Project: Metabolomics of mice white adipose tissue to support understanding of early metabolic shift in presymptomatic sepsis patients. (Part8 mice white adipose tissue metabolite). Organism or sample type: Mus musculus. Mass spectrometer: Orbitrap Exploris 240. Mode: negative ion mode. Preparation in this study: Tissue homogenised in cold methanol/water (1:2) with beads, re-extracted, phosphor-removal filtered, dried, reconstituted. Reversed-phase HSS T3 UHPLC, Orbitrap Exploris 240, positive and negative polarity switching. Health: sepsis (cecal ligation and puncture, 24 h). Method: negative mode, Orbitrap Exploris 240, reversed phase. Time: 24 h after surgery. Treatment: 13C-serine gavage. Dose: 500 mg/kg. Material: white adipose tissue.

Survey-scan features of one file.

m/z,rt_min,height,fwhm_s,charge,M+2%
201.124,5.01,2.6e6,3,1,-
346.047,5.01,1.0e6,3,1,-
336.018,5.01,8.0e5,3,1,28
320.092,5.01,5.2e5,3,1,-
160.842,5.01,4.8e5,32,1,-
325.989,5.01,4.8e5,3,-,-
334.081,5.01,4.3e5,3,-,-
267.074,5.05,2.8e7,3,1,2
381.066,5.05,6.2e6,3,1,3
112.986,5.05,5.5e6,4,1,-
259.130,5.05,3.0e6,3,1,-
535.155,5.05,2.5e6,3,1,-
330.069,5.05,1.5e6,3,1,2
303.050,5.05,1.1e6,3,1,32
202.079,5.05,6.7e5,3,1,-
413.004,5.05,4.6e5,3,1,21
325.108,5.07,1.5e7,3,1,4
411.996,5.07,4.8e5,4,-,-
391.938,5.08,4.7e5,5,1,62
282.084,5.12,5.9e5,3,1,-
187.109,5.13,5.3e5,3,1,-
201.124,5.14,1.9e6,3,1,-
309.113,5.15,2.0e6,4,1,4
251.079,5.19,1.1e7,3,1,1
396.001,5.19,8.2e5,3,-,-
375.943,5.19,5.5e5,3,1,64
385.972,5.19,5.0e5,3,1,29
68.996,5.20,1.1e6,14,1,-
365.071,5.20,6.3e5,3,1,-
360.071,5.23,5.7e6,3,1,2
187.109,5.24,1.9e6,3,1,-
266.089,5.27,8.5e6,3,1,1
380.082,5.27,8.5e5,3,1,-
533.187,5.27,5.8e5,3,-,-
411.012,5.27,4.3e5,3,-,-
162.839,5.30,4.5e5,32,1,35
251.104,5.31,9.6e5,3,1,-
225.897,5.31,7.2e5,7,1,-
135.902,5.31,6.2e5,9,1,33
344.183,5.31,4.2e5,3,1,-
215.140,5.33,2.4e6,3,1,-
283.068,5.34,6.8e6,3,1,2
397.061,5.34,5.8e5,3,1,-
834.982,5.34,4.6e5,3,2,-
344.076,5.35,2.9e7,3,1,2
628.153,5.35,8.2e6,3,1,-
689.161,5.35,3.1e6,3,-,-
360.072,5.35,9.3e5,2,1,-
444.002,5.35,9.1e5,3,1,8
485.005,5.35,5.8e5,3,-,-
309.110,5.35,5.7e5,3,1,-
68.996,5.37,1.1e6,11,-,-
292.130,5.37,7.8e5,3,1,-
469.949,5.37,6.5e5,3,-,-
488.999,5.37,5.0e5,3,1,-
433.973,5.37,4.5e5,3,1,35
131.035,5.37,4.3e5,3,-,-
468.942,5.38,4.1e5,4,-,-
380.082,5.39,4.0e5,3,-,-
160.842,5.41,4.7e5,9,-,-
335.065,5.44,9.4e6,3,1,2
265.119,5.44,8.5e5,3,1,-
459.930,5.44,7.6e5,3,-,-
469.959,5.44,5.3e5,3,1,29
479.988,5.44,4.8e5,3,1,-
434.990,5.44,4.8e5,3,-,-
460.938,5.44,4.7e5,3,-,-
461.927,5.44,4.6e5,3,-,-
341.085,5.45,5.0e6,3,1,8
296.100,5.45,4.5e5,3,-,-
395.017,5.47,5.1e5,3,1,-
384.988,5.47,4.7e5,3,1,32
279.099,5.48,6.1e5,3,1,-
162.839,5.48,4.8e5,9,-,-
206.973,5.49,8.0e5,9,-,-
225.897,5.49,7.4e5,8,-,-
178.978,5.49,7.1e5,9,1,19
135.902,5.49,6.9e5,8,-,-
444.168,5.51,1.9e6,3,-,-
490.174,5.51,1.2e6,3,1,-
317.045,5.51,8.4e5,3,-,-
308.024,5.51,4.4e5,5,-,-
445.175,5.52,1.1e6,3,1,-
617.298,5.52,5.3e5,3,-,-
640.253,5.52,5.2e5,3,-,-
241.083,5.53,2.4e7,3,1,1
287.088,5.53,1.6e7,3,1,2
277.060,5.53,1.4e7,3,1,34
112.986,5.53,9.3e6,5,1,1
355.076,5.53,6.6e6,5,1,2
129.019,5.53,5.8e6,3,1,-
172.122,5.53,3.8e6,3,1,-
414.212,5.53,1.3e6,3,1,5
68.996,5.53,1.2e6,4,-,-
318.052,5.53,1.1e6,4,1,7
304.079,5.53,1.1e6,5,1,-
202.079,5.53,8.2e5,5,1,-
662.158,5.53,5.5e5,3,1,14
371.110,5.53,4.5e5,3,-,-
513.129,5.54,1.2e6,4,1,-
